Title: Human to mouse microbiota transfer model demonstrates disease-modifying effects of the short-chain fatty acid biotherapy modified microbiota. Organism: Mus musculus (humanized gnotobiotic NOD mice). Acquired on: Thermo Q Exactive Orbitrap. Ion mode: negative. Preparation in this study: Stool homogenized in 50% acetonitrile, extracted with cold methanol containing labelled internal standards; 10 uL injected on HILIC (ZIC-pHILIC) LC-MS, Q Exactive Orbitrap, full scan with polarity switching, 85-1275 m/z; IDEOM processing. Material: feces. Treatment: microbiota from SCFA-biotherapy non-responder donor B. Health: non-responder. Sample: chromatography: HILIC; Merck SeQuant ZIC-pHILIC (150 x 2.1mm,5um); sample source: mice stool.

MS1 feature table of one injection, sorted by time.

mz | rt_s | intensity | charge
552.769 | 456 | 2.1e6 | -
320.134 | 456 | 2.1e6 | -
309.097 | 456 | 2.0e6 | -
229.145 | 456 | 1.9e6 | -
171.066 | 456 | 1.8e6 | -
335.077 | 456 | 1.8e6 | -
266.067 | 456 | 1.7e6 | -
285.097 | 456 | 1.6e6 | -
230.103 | 456 | 1.4e6 | -
527.344 | 456 | 1.1e6 | -
350.124 | 457 | 2.8e6 | -
365.135 | 457 | 2.6e6 | -
609.145 | 457 | 2.6e6 | -
284.126 | 457 | 2.6e6 | -
339.107 | 457 | 2.5e6 | -
167.035 | 457 | 2.4e6 | -
318.066 | 457 | 2.2e6 | -
109.029 | 457 | 2.1e6 | -
207.066 | 457 | 2.1e6 | -
389.124 | 457 | 1.8e6 | -
236.091 | 457 | 1.7e6 | -
284.077 | 457 | 1.6e6 | -
429.200 | 457 | 1.6e6 | -
425.218 | 457 | 1.5e6 | -
357.082 | 457 | 1.4e6 | -
203.092 | 457 | 1.2e6 | -
195.032 | 457 | 1.1e6 | -
280.119 | 458 | 2.8e6 | -
565.282 | 458 | 2.7e6 | -
293.151 | 458 | 2.6e6 | -
192.067 | 458 | 2.6e6 | -
409.222 | 458 | 2.6e6 | -
272.161 | 458 | 2.5e6 | -
360.110 | 458 | 2.5e6 | -
385.113 | 458 | 2.5e6 | -
472.244 | 458 | 2.4e6 | -
365.087 | 458 | 2.4e6 | -
362.124 | 458 | 2.4e6 | -
315.144 | 458 | 2.4e6 | -
533.260 | 458 | 2.3e6 | -
